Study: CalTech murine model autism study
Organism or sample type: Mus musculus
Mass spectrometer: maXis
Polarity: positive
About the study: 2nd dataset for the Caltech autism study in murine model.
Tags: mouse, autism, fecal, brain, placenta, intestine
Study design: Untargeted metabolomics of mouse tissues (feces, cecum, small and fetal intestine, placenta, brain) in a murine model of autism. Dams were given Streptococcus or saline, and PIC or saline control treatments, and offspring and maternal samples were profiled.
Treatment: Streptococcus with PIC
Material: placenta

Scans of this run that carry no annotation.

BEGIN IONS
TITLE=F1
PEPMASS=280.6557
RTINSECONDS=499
75.0451 32
98.0634 38
112.9928 33
113.0590 51
125.0034 38
136.9310 36
137.0956 38
139.0339 43
151.1120 29
152.9852 38
154.9408 55
155.0392 59
167.0459 38
176.0325 46
180.9556 59
184.0742 84
190.9421 35
193.0377 29
196.0575 30
205.1974 39
210.9675 41
220.1797 29
228.9835 48
231.8924 29
240.0986 48
242.2837 100
257.1373 46
269.1393 39
END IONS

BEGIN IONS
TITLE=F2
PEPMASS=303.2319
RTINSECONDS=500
88.0394 12
91.0532 4
105.0745 6
106.0521 5
117.0716 5
121.1003 5
136.9291 11
137.1323 9
145.1061 10
149.1318 6
153.0883 6
159.1140 9
161.1029 6
167.1062 5
177.1646 5
178.0041 5
179.0916 6
184.0704 14
187.1185 8
193.1238 6
210.9701 5
215.9720 5
216.9823 6
240.0984 6
245.0970 5
263.2021 8
276.1195 5
283.1537 5
285.2202 8
286.2237 6
290.1632 10
303.2335 100
END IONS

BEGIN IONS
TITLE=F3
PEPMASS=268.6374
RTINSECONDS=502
96.0902 48
113.0964 97
122.0159 55
123.1213 35
133.0489 37
134.9298 35
136.9335 35
137.0478 40
143.0002 47
149.0051 40
156.9970 80
167.1789 33
169.0473 75
173.9217 48
187.0371 57
192.9545 48
193.1511 100
206.9355 33
207.1695 32
207.2089 37
217.9566 38
229.0144 37
231.9698 33
237.0439 32
243.1340 55
261.9843 42
266.9667 52
END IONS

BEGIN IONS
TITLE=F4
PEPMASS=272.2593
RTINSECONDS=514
90.0566 10
109.1001 3
118.9202 4
136.9285 4
137.1340 4
138.9401 3
146.9631 3
146.9877 3
151.0090 4
154.9407 6
169.1093 3
172.9526 8
190.9654 4
193.0008 4
197.2289 4
197.9888 4
200.9655 4
207.2117 4
215.0924 5
217.1954 3
220.2091 3
225.1286 5
228.9864 5
240.1111 5
244.2596 24
245.2634 2
252.1398 6
254.2461 6
263.0970 5
272.2617 100
END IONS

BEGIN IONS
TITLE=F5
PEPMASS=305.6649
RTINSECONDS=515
91.0574 65
94.0736 51
100.1019 57
105.0734 45
105.9806 59
120.0841 51
136.9297 51
141.0732 45
146.8328 86
151.1475 65
157.1002 82
168.0454 57
172.9555 94
184.0757 100
190.9029 51
192.9816 61
198.9649 49
217.1625 65
223.9978 45
225.0945 47
228.9757 61
233.0835 51
234.9461 63
248.1518 49
250.1567 63
251.9929 53
254.9890 53
255.9612 73
271.9859 57
280.8444 57
281.1553 67
283.1247 63
283.1540 59
284.1426 53
286.2767 49
291.1290 53
END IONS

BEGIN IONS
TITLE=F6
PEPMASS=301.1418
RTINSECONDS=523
111.1134 6
114.0616 13
157.1011 6
186.9510 6
191.1435 7
195.0734 6
207.0354 4
221.0553 9
221.1482 9
239.0061 5
250.8799 5
254.1351 7
254.2411 17
255.2456 7
255.9961 5
258.2456 13
258.2775 12
259.2756 3
262.8833 4
263.1193 8
266.9466 3
273.0428 6
275.1639 6
278.9767 5
280.1548 8
281.2527 11
282.2419 23
282.2882 7
284.9207 6
299.1442 4
299.1990 8
299.3139 6
301.1389 100
END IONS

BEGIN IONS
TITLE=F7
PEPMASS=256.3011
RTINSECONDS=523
85.1040 11
103.0768 21
131.0019 14
140.0676 10
148.9008 10
169.0226 8
195.1943 8
210.9933 7
212.0018 7
214.9650 5
221.0300 7
226.1637 11
239.0261 12
242.0952 11
244.1079 13
251.9996 13
256.3029 100
END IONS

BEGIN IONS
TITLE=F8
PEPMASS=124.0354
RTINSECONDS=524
79.0366 100
END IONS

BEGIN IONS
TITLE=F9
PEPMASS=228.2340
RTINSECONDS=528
88.0757 7
93.0692 4
97.9919 9
102.0920 7
130.1228 5
133.9735 7
149.0110 7
164.9936 5
165.9634 5
170.0045 5
181.0111 3
181.9572 5
186.9450 8
195.9361 3
197.0877 7
206.1068 7
211.1549 3
211.2045 4
212.9121 7
213.0818 8
216.1304 8
228.2328 100
END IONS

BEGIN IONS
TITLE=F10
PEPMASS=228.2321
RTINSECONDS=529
81.0709 6
98.1050 4
116.9733 5
119.9791 5
121.0999 5
131.0023 5
142.9660 4
146.9994 4
152.9965 3
163.9705 9
185.9805 4
186.9566 4
200.1977 3
204.9589 4
205.9964 12
221.1297 3
228.2335 100
END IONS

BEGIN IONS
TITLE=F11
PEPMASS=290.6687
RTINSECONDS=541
86.1026 74
116.0307 64
117.0911 51
136.9335 51
139.0272 56
140.0666 51
152.1483 46
153.0153 67
169.0780 41
169.2005 51
169.9202 67
184.0715 100
192.9565 82
195.0464 74
198.9656 51
210.9647 51
237.1504 64
240.0291 67
241.9426 74
259.0363 67
260.0010 77
263.1551 95
271.2120 46
285.9680 49
289.1574 67
END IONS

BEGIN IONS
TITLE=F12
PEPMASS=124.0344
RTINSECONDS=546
113.0313 100
END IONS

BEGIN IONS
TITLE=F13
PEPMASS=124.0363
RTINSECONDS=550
96.0455 24
106.0299 37
107.0718 18
124.0400 100
END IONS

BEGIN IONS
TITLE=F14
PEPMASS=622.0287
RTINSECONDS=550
123.9962 5
125.9966 5
184.0732 5
218.9892 3
242.2888 4
265.0029 5
267.2733 4
270.7696 7
285.1855 6
287.9475 4
289.9516 4
309.9611 3
326.0156 6
330.9598 3
341.3128 5
356.8700 3
359.0659 3
373.2218 4
416.9562 3
425.3323 4
461.2576 6
477.9945 3
478.3338 7
479.2339 3
484.1743 5
558.0188 6
563.6626 5
572.1446 5
574.6961 4
597.1655 4
604.8650 4
610.5084 7
612.8162 4
619.1324 5
619.3622 7
622.0287 100
END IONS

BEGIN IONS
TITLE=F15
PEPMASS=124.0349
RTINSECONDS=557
77.9110 44
115.9672 38
116.9771 100
END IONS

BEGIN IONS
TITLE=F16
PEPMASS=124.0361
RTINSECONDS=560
123.0551 100
123.0936 5
124.0397 32
124.0603 24
END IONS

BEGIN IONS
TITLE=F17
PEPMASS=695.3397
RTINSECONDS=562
113.0596 5
158.0880 2
184.0767 3
199.1132 2
209.1115 2
243.2937 2
249.1537 2
338.6699 2
339.2082 2
348.9811 2
370.0138 2
382.7214 2
383.1279 2
384.9263 2
429.8491 2
455.9594 2
470.2828 2
473.5093 3
482.8045 2
487.0464 2
515.1426 2
523.2780 1
525.2904 2
546.9381 2
552.8851 1
589.6850 2
602.1508 2
606.2776 2
609.3054 2
642.1829 2
644.9744 2
648.9899 2
691.3867 3
692.4005 3
692.4958 4
695.3425 100
END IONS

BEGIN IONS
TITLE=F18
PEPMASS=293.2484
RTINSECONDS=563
81.0718 21
95.0861 14
97.0282 8
99.0792 14
105.0457 12
109.1027 10
119.0858 12
121.0923 15
137.1346 9
139.1109 13
151.0948 13
161.1272 7
161.9938 12
165.1247 10
177.1654 9
181.8652 11
187.1462 7
191.2060 6
200.1115 9
201.0236 8
204.0115 6
214.8813 9
240.9994 11
241.0378 14
243.8473 6
261.2298 12
262.8850 10
268.9634 14
280.2511 11
280.6919 12
283.0854 12
289.0722 9
291.6801 14
293.2515 100
END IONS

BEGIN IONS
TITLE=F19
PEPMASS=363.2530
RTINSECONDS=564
149.0239 7
149.1318 8
163.0737 6
207.8846 8
221.0558 8
221.0832 9
236.9205 6
241.1688 6
245.9783 15
249.0432 10
260.1678 5
270.9730 7
284.2470 4
301.2979 9
310.8549 5
311.7668 7
312.2798 8
322.2730 6
327.2745 4
329.1485 9
334.8941 7
339.1660 8
343.2650 7
346.1671 4
361.2565 6
363.2496 100
END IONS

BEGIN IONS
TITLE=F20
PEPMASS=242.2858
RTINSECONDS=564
85.1058 11
89.0616 7
97.9959 8
114.9545 5
133.9767 11
137.0589 5
143.0006 7
145.8266 4
149.0121 5
154.0781 6
172.0172 5
173.0313 6
175.0901 6
184.0988 8
186.0252 7
192.9174 6
192.9621 6
202.8919 3
214.2180 6
219.0575 6
221.1161 17
227.0572 6
230.0983 8
242.2876 100
END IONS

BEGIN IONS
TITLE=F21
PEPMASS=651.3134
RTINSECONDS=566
86.0984 2
113.0609 4
115.0771 2
137.0952 2
141.9011 2
170.0910 2
175.0066 2
184.0527 2
184.0736 23
212.8025 2
238.0835 2
282.9994 2
285.0745 2
310.9637 2
314.2226 2
318.1393 2
322.2757 4
334.2419 2
336.1905 2
361.1588 2
367.1995 2
383.3016 2
438.7213 2
471.7358 2
478.3220 2
484.4850 3
516.4216 2
553.7111 3
559.1721 2
566.3823 4
576.8848 2
577.4817 2
588.1369 2
607.0251 2
648.5157 2
651.3154 100
END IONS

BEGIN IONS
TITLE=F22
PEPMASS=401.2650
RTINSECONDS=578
117.9597 5
149.0147 5
180.9556 5
191.1084 5
277.1513 4
290.2635 5
331.2151 10
337.2151 11
338.2025 8
341.1820 17
355.2166 5
361.1392 6
378.9832 4
398.7647 6
399.3075 100
401.2659 56
END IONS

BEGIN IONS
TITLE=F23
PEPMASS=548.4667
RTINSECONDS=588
111.9129 3
115.9726 4
129.1026 3
131.0031 3
159.1025 5
174.1318 3
188.0849 3
203.1440 3
219.1770 33
220.1884 3
236.9402 3
259.1424 3
259.1705 8
269.2534 4
270.2777 37
271.2953 5
288.2920 6
290.2639 3
316.9012 3
397.7795 3
416.7599 3
424.9846 3
432.8050 3
463.1188 3
478.2650 3
500.8657 3
504.6958 3
506.3501 3
527.9902 5
535.3547 3
536.3084 4
538.0037 3
538.5025 5
546.3775 3
546.4581 4
548.4696 100
END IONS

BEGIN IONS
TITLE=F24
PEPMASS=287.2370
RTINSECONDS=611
113.0598 13
131.0852 16
143.0850 19
145.1035 18
147.1169 14
172.1160 23
176.9959 8
190.9079 13
216.1559 19
235.8974 12
263.8551 10
266.9362 15
269.2299 26
269.2669 15
282.8731 10
285.2000 15
285.2963 13
287.2404 100
END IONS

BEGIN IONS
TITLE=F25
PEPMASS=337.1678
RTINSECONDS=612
81.0733 4
87.0482 4
140.9834 9
142.9859 4
143.0011 9
153.0182 5
153.9911 4
154.9973 6
157.0146 5
165.0189 4
171.0305 5
174.9891 10
175.9950 4
176.9869 6
183.0292 6
184.9943 6
185.0516 4
186.9889 7
189.0067 24
191.0132 4
193.0514 7
197.0301 4
199.0221 4
201.0245 4
203.0216 10
205.0175 8
211.0252 5
213.0161 5
225.0460 9
227.0383 8
229.0491 5
239.0614 5
253.0744 4
257.0656 4
335.1440 4
337.1661 100
END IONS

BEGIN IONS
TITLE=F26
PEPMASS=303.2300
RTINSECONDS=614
91.0471 11
105.1411 3
149.1152 5
153.0917 4
212.2437 5
232.8060 5
240.2621 9
242.2878 3
248.1657 5
255.8980 7
261.1676 4
269.1464 4
282.1844 6
285.1227 5
287.2352 7
298.8747 5
301.2076 5
301.2847 17
303.2280 100
END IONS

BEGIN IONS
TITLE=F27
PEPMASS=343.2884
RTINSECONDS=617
86.0970 13
101.0575 5
124.9978 10
125.1363 4
137.1015 5
183.0931 4
184.0734 100
184.2126 6
185.0545 4
193.0018 8
256.2642 4
264.2697 69
265.2723 16
268.2977 5
281.9531 7
285.3018 4
294.8205 5
299.8897 4
341.1733 6
341.2683 5
343.2917 8
END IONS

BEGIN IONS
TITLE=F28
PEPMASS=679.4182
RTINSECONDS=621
184.0746 29
185.0733 1
220.1786 1
267.1224 2
350.3029 3
351.2892 2
371.7532 2
423.0187 1
486.5361 2
547.3294 1
548.3353 1
554.1206 1
572.3895 2
660.4942 2
677.4011 4
679.4178 100
END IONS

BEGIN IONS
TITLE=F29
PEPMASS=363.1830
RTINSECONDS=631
125.0152 16
129.0726 11
130.9993 17
132.9949 12
140.9838 11
146.9915 10
152.9952 15
156.9774 12
157.0125 13
161.0131 13
165.0232 11
166.9808 10
172.9698 11
174.9752 11
182.0313 23
183.0299 27
184.9893 11
187.0031 13
189.0151 23
196.9912 10
205.0603 24
209.0820 13
211.0295 11
212.0061 10
213.0416 25
215.0294 11
225.0494 12
231.0348 14
243.0951 10
267.0741 11
270.2161 14
279.0852 11
314.2160 12
323.1589 11
352.2704 16
363.1865 100
END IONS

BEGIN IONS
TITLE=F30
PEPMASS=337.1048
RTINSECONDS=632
99.1146 7
115.1233 6
155.1449 6
170.1954 6
210.8910 9
234.1059 5
236.8764 5
251.0188 4
251.0636 4
252.8986 8
257.0560 8
258.0248 3
291.2177 8
294.0404 8
294.8955 8
295.8857 4
308.9053 9
318.2748 5
319.2527 5
326.9160 7
335.2203 20
335.2542 23
337.1025 100
END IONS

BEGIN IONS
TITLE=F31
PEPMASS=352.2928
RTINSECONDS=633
77.0061 7
86.0957 4
124.9998 16
135.0872 5
184.0746 100
185.0794 8
256.2603 6
264.2701 75
265.2734 17
331.3046 6
343.2843 24
343.7886 12
END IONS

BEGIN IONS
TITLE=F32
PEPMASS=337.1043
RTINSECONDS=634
110.1056 9
145.1018 12
198.8952 7
199.0015 7
199.0247 7
221.8905 6
225.0958 12
236.0652 11
237.0226 5
266.8868 8
291.2392 8
311.8130 9
313.8703 8
331.2151 10
333.1407 16
335.2188 27
335.2560 23
337.1045 100
END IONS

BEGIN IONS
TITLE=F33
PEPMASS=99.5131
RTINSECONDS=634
88.0047 49
93.9474 25
96.9879 19
97.0126 100
98.0087 98
END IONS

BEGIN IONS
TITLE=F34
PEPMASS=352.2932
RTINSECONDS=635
125.0000 14
184.0741 100
185.0802 4
209.2032 4
239.2452 4
264.2673 36
265.2687 11
331.3105 7
343.2935 25
343.7842 6
END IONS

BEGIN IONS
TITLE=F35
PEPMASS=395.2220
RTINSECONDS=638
116.9848 16
126.9580 7
140.9845 12
170.9890 7
173.0146 12
174.9930 23
176.9824 7
177.0087 10
181.0498 8
184.9855 8
185.0104 13
186.9939 10
187.0284 11
189.0068 40
190.9842 8
191.0220 20
199.0061 7
209.0868 8
226.1318 7
229.0438 8
231.0548 10
257.1087 10
313.1686 11
331.1770 34
333.1742 7
349.1917 51
350.1947 10
351.1850 14
354.1994 7
367.2014 64
369.1970 17
372.2054 100
373.1997 14
374.2089 19
393.2939 16
395.2222 17
END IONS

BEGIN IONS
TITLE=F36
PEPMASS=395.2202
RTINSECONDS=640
116.9777 10
130.9987 12
132.0125 9
140.9822 8
143.0012 14
145.0128 15
157.0081 14
173.0114 29
174.9893 22
177.0101 39
179.0033 11
181.0525 12
187.0364 8
189.0051 16
191.0004 19
191.0222 13
192.9972 8
203.0249 11
209.0845 17
297.1329 8
311.1301 9
313.1644 20
331.1762 23
332.1823 13
349.1819 51
350.1886 9
351.1950 10
353.2928 10
356.1898 10
367.1983 100
369.1939 19
372.2086 67
372.6820 9
373.2088 10
393.2959 12
395.2232 17
END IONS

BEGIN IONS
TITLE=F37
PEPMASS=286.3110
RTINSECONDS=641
81.0725 9
89.1169 8
118.9662 12
145.0804 8
153.9613 7
176.0565 5
192.8786 8
203.8927 10
212.8824 9
213.8957 7
215.8900 11
228.8917 11
229.8922 4
230.7764 9
230.8897 11
232.8703 5
233.9058 9
238.8820 11
239.8697 9
243.8905 9
251.8782 9
251.9125 8
256.8873 12
261.8956 48
262.8920 14
265.9884 10
267.2592 7
269.3073 9
274.1638 8
279.8473 8
279.9092 22
280.9038 14
281.9012 14
284.2936 65
286.3087 100
END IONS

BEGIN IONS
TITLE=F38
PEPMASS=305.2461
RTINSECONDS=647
76.0386 5
220.9050 13
238.8849 6
243.9090 7
286.8038 9
295.9402 8
303.2735 9
305.2494 100
END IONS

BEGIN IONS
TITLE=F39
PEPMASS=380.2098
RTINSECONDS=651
111.1182 13
130.9976 15
140.9882 22
141.0244 13
143.0003 19
144.0059 14
144.9837 16
145.0208 21
170.9956 25
174.9932 39
185.0126 15
186.0158 21
187.0022 13
188.9581 16
189.0108 26
191.0010 23
191.0404 19
199.0008 19
203.0235 60
205.0228 27
221.0860 21
227.0630 18
231.0499 14
235.0955 17
237.0379 13
281.1093 15
313.2325 20
337.1718 19
339.1855 75
341.1844 15
357.1934 100
358.1974 26
359.1853 46
378.2878 14
378.3197 19
380.2129 15
END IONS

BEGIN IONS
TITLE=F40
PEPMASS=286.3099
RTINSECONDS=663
85.1007 15
116.9708 22
150.0629 10
175.8659 10
192.8723 10
193.8950 7
217.8870 9
228.8962 22
229.0782 11
234.9404 13
237.1818 9
242.2846 9
243.8792 9
244.8720 7
245.0898 5
245.7981 9
251.9107 20
261.8963 45
262.8886 9
263.8860 18
267.1974 9
279.9023 32
286.3104 100
END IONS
